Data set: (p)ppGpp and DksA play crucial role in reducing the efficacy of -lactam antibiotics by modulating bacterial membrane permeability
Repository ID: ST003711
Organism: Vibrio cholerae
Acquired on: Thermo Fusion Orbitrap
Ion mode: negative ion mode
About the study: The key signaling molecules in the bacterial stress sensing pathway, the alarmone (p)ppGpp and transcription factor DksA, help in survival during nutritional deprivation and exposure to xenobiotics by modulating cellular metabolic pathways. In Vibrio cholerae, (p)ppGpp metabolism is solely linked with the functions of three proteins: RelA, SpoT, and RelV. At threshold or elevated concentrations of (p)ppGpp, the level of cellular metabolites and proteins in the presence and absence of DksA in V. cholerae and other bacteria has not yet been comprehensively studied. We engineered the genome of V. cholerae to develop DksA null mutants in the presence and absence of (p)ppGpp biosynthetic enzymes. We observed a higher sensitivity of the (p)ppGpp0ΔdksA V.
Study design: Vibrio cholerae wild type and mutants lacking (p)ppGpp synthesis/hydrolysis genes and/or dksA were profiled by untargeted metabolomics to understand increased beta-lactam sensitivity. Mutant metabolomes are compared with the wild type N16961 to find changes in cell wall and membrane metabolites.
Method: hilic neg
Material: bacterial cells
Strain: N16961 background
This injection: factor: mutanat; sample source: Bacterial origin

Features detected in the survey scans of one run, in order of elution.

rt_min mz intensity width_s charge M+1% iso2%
21.55 494.6538 9.6e3 115 - - -
21.55 552.6132 8.9e3 43 - - -
21.55 337.3115 4.9e3 20 - - -
21.55 542.5449 4.4e3 48 - - -
21.55 194.0822 4.4e3 34 - - -
21.58 398.6741 1.4e4 78 - - -
21.58 538.5261 9.1e3 44 - - -
21.58 698.3994 7.1e3 18 - - -
21.58 340.7728 6.0e3 160 - - -
21.58 344.9312 4.5e3 20 - - -
21.58 114.0559 4.2e3 16 - - -
21.61 450.6460 4.7e3 30 - - -
21.64 354.8202 6.9e3 67 - - -
21.64 93.0092 5.1e3 35 - - -
21.64 566.5894 4.7e3 34 - - -
21.64 143.0210 4.6e3 44 - - -
21.67 400.6714 4.5e3 7 - - -
21.67 326.1108 4.3e3 14 - - -
21.70 296.9188 6.5e3 53 - - -
21.70 754.3609 6.2e3 59 - - -
21.73 474.6041 8.0e3 92 - - -
21.73 570.5840 6.4e3 96 - - -
21.73 123.0562 5.2e3 89 - - -
21.73 347.7659 4.7e3 27 - - -
21.73 85.9994 4.7e3 16 - - -
21.73 584.5334 4.6e3 23 - - -
21.73 131.0712 4.4e3 35 - - -
21.73 267.2332 4.4e3 18 - - -
21.73 134.9444 4.2e3 18 - - -
21.76 492.6566 7.0e3 106 - - -
21.76 110.0246 5.0e3 21 - - -
21.76 282.7830 4.7e3 23 - - -
21.76 452.6375 4.6e3 18 - - -
21.76 630.5224 4.4e3 7 - - -
21.79 658.4664 6.2e3 83 - - -
21.82 113.0242 5.4e3 46 - - -
21.82 298.7521 4.6e3 35 - - -
21.85 532.5627 6.3e3 94 - - -
21.85 328.9007 5.0e3 28 - - -
21.85 145.1119 4.4e3 25 - - -
21.88 195.8108 4.4e4 39 - - -
21.88 118.9306 3.8e4 34 - - -
21.88 154.9473 5.2e3 57 - - -
21.88 209.8535 5.1e3 60 - - -
21.88 384.8835 4.5e3 27 - - -
21.91 506.5778 5.1e3 18 - - -
21.91 311.2958 4.6e3 18 - - -
21.91 264.9137 4.4e3 48 - - -
21.94 546.5394 1.3e4 89 - - -
21.94 594.4874 5.1e3 51 - - -
21.94 504.6539 4.7e3 7 - - -
21.94 674.4095 4.3e3 14 - - -
21.94 750.3676 4.3e3 18 - - -
21.97 674.4392 5.2e3 83 - - -
22.00 143.0210 4.4e3 11 - - -
22.00 132.9541 4.3e3 34 - - -
22.03 524.5489 6.1e3 78 - - -
22.03 540.5230 5.5e3 12 - - -
22.03 88.0038 5.5e3 69 - - -
22.03 159.1025 4.4e3 21 - - -
22.06 548.5368 9.5e3 78 - - -
22.06 538.5249 6.6e3 14 - - -
22.06 402.7497 4.6e3 20 - - -
22.09 291.0276 5.2e3 21 - - -
22.11 199.8050 3.2e4 69 - - -
22.11 664.4549 6.2e3 51 - - -
22.11 586.5289 5.6e3 39 - - -
22.11 225.1861 4.6e3 90 - - -
22.14 212.0751 7.4e3 57 - - -
22.14 618.4747 6.6e3 76 - - -
22.14 330.7757 5.0e3 64 - - -
22.14 194.9059 4.4e3 51 - - -
22.17 376.6843 6.0e3 73 - - -
22.17 450.6170 5.4e3 41 - - -
22.17 534.5315 5.2e3 21 - - -
22.17 404.9524 4.5e3 11 - - -
22.20 464.5943 1.1e4 69 - - -
22.20 161.0454 5.0e3 28 - - -
22.20 193.8155 4.4e3 30 - - -
22.23 195.8108 4.9e4 43 - - -
22.23 201.8021 7.6e3 80 - - -
22.23 622.4692 5.3e3 97 - - -
22.26 604.4981 1.3e4 50 - - -
22.26 394.6499 5.3e3 55 - - -
22.29 588.5249 5.2e3 50 - - -
22.29 766.3109 4.4e3 21 - - -
22.32 456.6325 1.1e4 101 - - -
22.32 538.5245 9.5e3 39 - - -
22.32 682.4256 5.7e3 92 - - -
22.32 274.8720 4.6e3 27 - - -
22.32 610.4607 4.2e3 27 - - -
22.35 984.1154 5.0e3 18 - - -
22.35 668.4199 4.8e3 28 - - -
22.35 156.0012 4.3e3 16 - - -
22.38 258.8587 6.1e3 35 - - -
22.41 634.4198 6.1e3 30 - - -
22.41 93.0092 5.2e3 21 - - -
22.44 736.3916 5.6e3 50 - - -
22.44 142.0508 5.1e3 53 - - -
22.44 394.9051 4.9e3 25 - - -
22.47 100.9645 4.8e3 20 - - -
22.47 117.9285 4.5e3 37 - - -
22.47 470.6667 4.3e3 11 - - -
22.50 352.7942 4.6e3 18 - - -
22.50 694.3758 4.5e3 9 - - -
22.53 125.9287 4.4e3 14 - - -
22.59 552.6130 4.7e3 11 - - -
22.62 326.1109 4.4e3 14 - - -
22.62 808.3268 4.3e3 16 - - -
22.65 744.3483 5.3e3 16 - - -
22.68 96.9696 5.0e4 20 - - -
22.68 236.1056 4.5e3 16 - - -
22.71 594.4873 5.5e3 21 - - -
22.71 668.4198 4.7e3 9 - - -
22.74 352.9452 5.2e3 74 - - -
